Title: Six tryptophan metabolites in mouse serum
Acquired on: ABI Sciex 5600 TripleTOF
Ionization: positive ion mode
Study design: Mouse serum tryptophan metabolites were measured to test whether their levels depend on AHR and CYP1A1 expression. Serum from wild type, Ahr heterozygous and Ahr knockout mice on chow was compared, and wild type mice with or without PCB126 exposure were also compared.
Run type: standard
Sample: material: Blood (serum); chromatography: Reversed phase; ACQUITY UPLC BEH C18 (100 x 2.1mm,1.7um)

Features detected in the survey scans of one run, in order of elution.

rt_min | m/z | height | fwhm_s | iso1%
13.47 | 793.5553 | 2.1e3 | 28 | -
13.47 | 821.0823 | 2.0e3 | 28 | -
13.47 | 833.0849 | 1.6e3 | 28 | -
13.47 | 830.5616 | 1.5e3 | 18 | -
13.51 | 744.5872 | 3.0e3 | 18 | -
13.51 | 815.5604 | 2.8e3 | 21 | -
13.51 | 766.5453 | 1.7e3 | 44 | -
13.51 | 840.5596 | 1.4e3 | 39 | -
13.51 | 384.3222 | 1.1e3 | 57 | -
13.56 | 422.7618 | 3.2e3 | 65 | 36
13.56 | 807.5699 | 2.3e3 | 67 | -
13.56 | 759.6304 | 2.2e3 | 26 | -
13.56 | 406.3361 | 2.1e3 | 13 | -
13.56 | 339.1630 | 2.0e3 | 28 | -
13.56 | 434.2650 | 1.4e3 | 23 | -
13.56 | 893.9199 | 1.3e3 | 23 | -
13.56 | 890.5244 | 1.3e3 | 8 | -
13.56 | 479.3257 | 1.2e3 | 16 | -
13.60 | 802.5559 | 4.5e3 | 21 | -
13.60 | 769.5867 | 3.4e3 | 47 | -
13.60 | 758.5598 | 2.9e3 | 21 | 58
13.60 | 912.5157 | 1.9e3 | 10 | -
13.60 | 820.5775 | 1.5e3 | 41 | -
13.60 | 702.5361 | 1.3e3 | 13 | -
13.60 | 341.1776 | 1.1e3 | 23 | -
13.64 | 768.5495 | 4.2e3 | 31 | -
13.64 | 814.0585 | 3.0e3 | 21 | -
13.64 | 827.0596 | 2.7e3 | 16 | 92
13.64 | 794.5621 | 2.6e3 | 31 | -
13.64 | 745.5886 | 2.3e3 | 23 | -
13.64 | 808.0290 | 2.3e3 | 36 | -
13.64 | 341.1619 | 2.0e3 | 8 | -
13.64 | 809.0321 | 2.0e3 | 16 | -
13.64 | 876.5841 | 1.6e3 | 13 | 83
13.64 | 420.2634 | 1.2e3 | 41 | -
13.69 | 784.5818 | 2.4e4 | 117 | 50
13.69 | 744.5544 | 5.7e3 | 60 | 45
13.69 | 796.5833 | 5.6e3 | 52 | -
13.69 | 720.5837 | 2.5e3 | 18 | 55
13.69 | 888.5222 | 2.0e3 | 39 | -
13.69 | 805.5713 | 1.9e3 | 10 | -
13.69 | 420.7637 | 1.8e3 | 44 | -
13.69 | 813.6725 | 1.7e3 | 44 | -
13.69 | 776.6054 | 1.5e3 | 34 | 36
13.69 | 803.0396 | 1.4e3 | 54 | -
13.73 | 787.6014 | 1.2e6 | 78 | -
13.73 | 785.6476 | 4.9e3 | 93 | -
13.73 | 524.3702 | 4.1e3 | 26 | -
13.73 | 896.0490 | 2.9e3 | 26 | -
13.73 | 920.2120 | 2.5e3 | 18 | -
13.73 | 819.8655 | 2.1e3 | 52 | -
13.73 | 797.6232 | 1.9e3 | 21 | -
13.73 | 423.2656 | 1.8e3 | 49 | -
13.73 | 823.6102 | 1.5e3 | 21 | -
13.73 | 399.7685 | 1.3e3 | 36 | -
13.77 | 770.6056 | 4.8e3 | 10 | 67
13.77 | 759.5793 | 3.2e3 | 16 | -
13.77 | 850.5615 | 3.0e3 | 36 | -
13.77 | 818.8637 | 2.5e3 | 26 | -
13.77 | 830.5747 | 2.3e3 | 41 | -
13.77 | 816.5737 | 2.2e3 | 47 | -
13.77 | 802.5932 | 2.0e3 | 8 | -
13.77 | 815.6264 | 1.8e3 | 31 | -
13.77 | 405.2901 | 1.8e3 | 13 | -
13.77 | 843.4569 | 1.7e3 | 26 | -
13.77 | 841.0680 | 1.5e3 | 21 | -
13.77 | 750.5460 | 1.3e3 | 16 | 67
13.77 | 862.5139 | 1.1e3 | 21 | 72
13.81 | 869.7656 | 7.7e3 | 83 | -
13.81 | 794.7320 | 7.3e3 | 70 | 70
13.81 | 870.8203 | 5.7e3 | 47 | -
13.81 | 820.6167 | 5.0e3 | 28 | -
13.81 | 784.1082 | 4.0e3 | 26 | -
13.81 | 838.6257 | 3.5e3 | 44 | -
13.81 | 826.5588 | 3.3e3 | 109 | -
13.81 | 809.0938 | 2.1e3 | 26 | -
13.81 | 874.5710 | 2.0e3 | 36 | -
13.81 | 795.5647 | 1.9e3 | 28 | -
13.81 | 777.5582 | 1.6e3 | 18 | -
13.81 | 758.1668 | 1.5e3 | 18 | -
13.81 | 508.3669 | 1.5e3 | 31 | -
13.86 | 838.6159 | 4.9e3 | 62 | -
13.86 | 760.6385 | 4.0e3 | 23 | -
13.86 | 894.9896 | 3.4e3 | 28 | -
13.86 | 824.5521 | 1.9e3 | 23 | -
13.90 | 768.5708 | 8.0e3 | 21 | -
13.90 | 337.1680 | 3.3e3 | 23 | 29
13.90 | 824.6144 | 2.1e3 | 34 | -
13.90 | 435.2675 | 1.8e3 | 18 | -
13.90 | 525.3744 | 1.7e3 | 23 | -
13.90 | 843.4653 | 1.7e3 | 36 | -
13.90 | 851.5564 | 1.5e3 | 21 | -
13.90 | 83.9964 | 1.5e3 | 155 | -
13.90 | 423.7598 | 1.2e3 | 39 | -
13.90 | 126.9597 | 1.2e3 | 41 | -
13.90 | 863.6247 | 1.1e3 | 34 | -
13.94 | 834.6569 | 2.4e3 | 21 | -
13.94 | 825.5549 | 2.4e3 | 18 | -
13.94 | 818.8509 | 2.4e3 | 26 | -
13.94 | 889.5193 | 2.0e3 | 18 | -
13.94 | 838.5576 | 1.8e3 | 13 | -
13.94 | 479.3269 | 1.7e3 | 23 | -
13.94 | 912.5264 | 1.5e3 | 18 | -
13.99 | 814.6041 | 4.8e3 | 16 | -
13.99 | 819.5861 | 3.2e3 | 16 | -
13.99 | 413.2781 | 2.6e3 | 93 | -
13.99 | 798.0972 | 2.6e3 | 10 | -
13.99 | 753.5570 | 1.9e3 | 18 | -
13.99 | 748.6151 | 1.4e3 | 23 | -
13.99 | 397.1848 | 1.3e3 | 39 | -
13.99 | 432.7593 | 1.3e3 | 18 | -
13.99 | 434.2617 | 1.2e3 | 23 | -
13.99 | 371.3174 | 1.1e3 | 28 | -
14.03 | 834.5975 | 1.2e5 | 192 | -
14.03 | 795.6033 | 5.1e3 | 52 | -
14.03 | 801.5503 | 2.9e3 | 52 | 121
14.03 | 361.1669 | 1.5e3 | 28 | -
14.07 | 808.5800 | 5.7e4 | 225 | -
14.07 | 876.5529 | 2.3e3 | 10 | -
14.07 | 622.4046 | 1.9e3 | 23 | -
14.07 | 339.1616 | 1.7e3 | 28 | -
14.12 | 788.6043 | 2.5e5 | 114 | -
14.12 | 790.6109 | 6.0e3 | 114 | -
14.12 | 785.0910 | 3.8e3 | 78 | -
14.12 | 840.5728 | 3.4e3 | 23 | -
14.12 | 814.6221 | 3.1e3 | 10 | -
14.12 | 806.0741 | 2.9e3 | 16 | -
14.12 | 807.5793 | 2.3e3 | 23 | -
14.12 | 792.5899 | 2.3e3 | 26 | -
14.12 | 877.5758 | 1.5e3 | 34 | -
14.12 | 822.0889 | 1.5e3 | 18 | -
14.12 | 443.3329 | 1.5e3 | 16 | -
14.16 | 775.6021 | 4.1e3 | 73 | -
14.16 | 795.6102 | 3.9e3 | 16 | -
14.16 | 810.0886 | 3.1e3 | 65 | -
14.16 | 871.8787 | 2.2e3 | 54 | -
14.16 | 888.5255 | 2.2e3 | 28 | -
14.16 | 802.0580 | 2.2e3 | 18 | -
14.16 | 800.5686 | 2.0e3 | 21 | -
14.16 | 726.5357 | 1.7e3 | 52 | -
14.16 | 861.6135 | 1.6e3 | 93 | -
14.16 | 758.1567 | 1.3e3 | 21 | -
14.16 | 848.6207 | 1.3e3 | 28 | 84
14.16 | 446.7705 | 1.2e3 | 28 | -
14.20 | 817.5707 | 3.9e3 | 18 | 51
14.20 | 770.5924 | 2.9e3 | 18 | -
14.20 | 818.8594 | 1.8e3 | 10 | -
14.20 | 768.5993 | 1.5e3 | 26 | -
14.20 | 872.5559 | 1.4e3 | 23 | -
14.20 | 843.9858 | 1.4e3 | 36 | -
14.20 | 827.5895 | 1.3e3 | 21 | -
14.20 | 413.7752 | 1.3e3 | 31 | -
14.20 | 786.0805 | 1.2e3 | 21 | -
14.20 | 395.2187 | 1.2e3 | 13 | -
14.25 | 776.5555 | 2.6e3 | 44 | -
14.25 | 821.5902 | 2.4e3 | 39 | 58
14.25 | 797.6341 | 1.5e3 | 23 | -
14.25 | 813.5524 | 1.4e3 | 18 | -
14.25 | 700.5230 | 1.3e3 | 34 | -
14.25 | 796.0634 | 1.2e3 | 18 | -
14.29 | 837.6129 | 1.1e4 | 176 | -
14.29 | 802.0492 | 3.6e3 | 34 | -
14.29 | 806.5650 | 3.5e3 | 28 | -
14.29 | 819.5988 | 2.8e3 | 26 | -
14.29 | 839.0584 | 2.5e3 | 57 | 132
14.29 | 839.5534 | 1.9e3 | 18 | -
14.29 | 822.0737 | 1.5e3 | 16 | 95
14.29 | 424.7701 | 1.4e3 | 26 | -
14.29 | 826.5983 | 1.1e3 | 13 | -
14.33 | 786.5984 | 9.0e5 | 230 | -
14.33 | 835.6009 | 7.0e4 | 181 | -
14.33 | 796.5801 | 6.5e3 | 16 | -
14.33 | 335.1256 | 6.3e3 | 10 | -
14.33 | 870.8178 | 4.3e3 | 36 | -
14.33 | 768.5486 | 4.2e3 | 23 | -
14.33 | 796.7487 | 3.1e3 | 13 | -
14.33 | 745.5921 | 2.8e3 | 31 | -
14.33 | 794.5626 | 2.6e3 | 23 | -
14.33 | 435.2610 | 1.6e3 | 39 | -
14.33 | 399.7699 | 1.4e3 | 16 | -
14.38 | 399.2501 | 2.1e4 | 8 | -
14.38 | 789.6073 | 2.1e4 | 205 | -
14.38 | 421.2306 | 1.7e4 | 8 | -
14.38 | 856.5795 | 8.9e3 | 210 | -
14.38 | 814.5586 | 5.4e3 | 65 | 88
14.38 | 784.0926 | 5.4e3 | 54 | -
14.38 | 814.6135 | 4.3e3 | 21 | -
14.38 | 759.5705 | 3.3e3 | 26 | -
14.38 | 828.0574 | 2.6e3 | 34 | -
14.38 | 805.5774 | 2.1e3 | 28 | 131
14.38 | 721.5903 | 1.9e3 | 16 | -
14.38 | 313.2368 | 1.4e3 | 13 | -
14.38 | 397.3300 | 1.3e3 | 16 | -
14.38 | 776.5863 | 1.1e3 | 13 | -
14.42 | 412.7767 | 4.6e3 | 148 | -
14.42 | 858.5878 | 4.0e3 | 28 | -
14.42 | 876.5716 | 2.9e3 | 52 | -
14.42 | 821.6211 | 2.8e3 | 41 | -
14.42 | 785.0798 | 2.7e3 | 16 | -
14.42 | 791.6075 | 2.0e3 | 18 | -
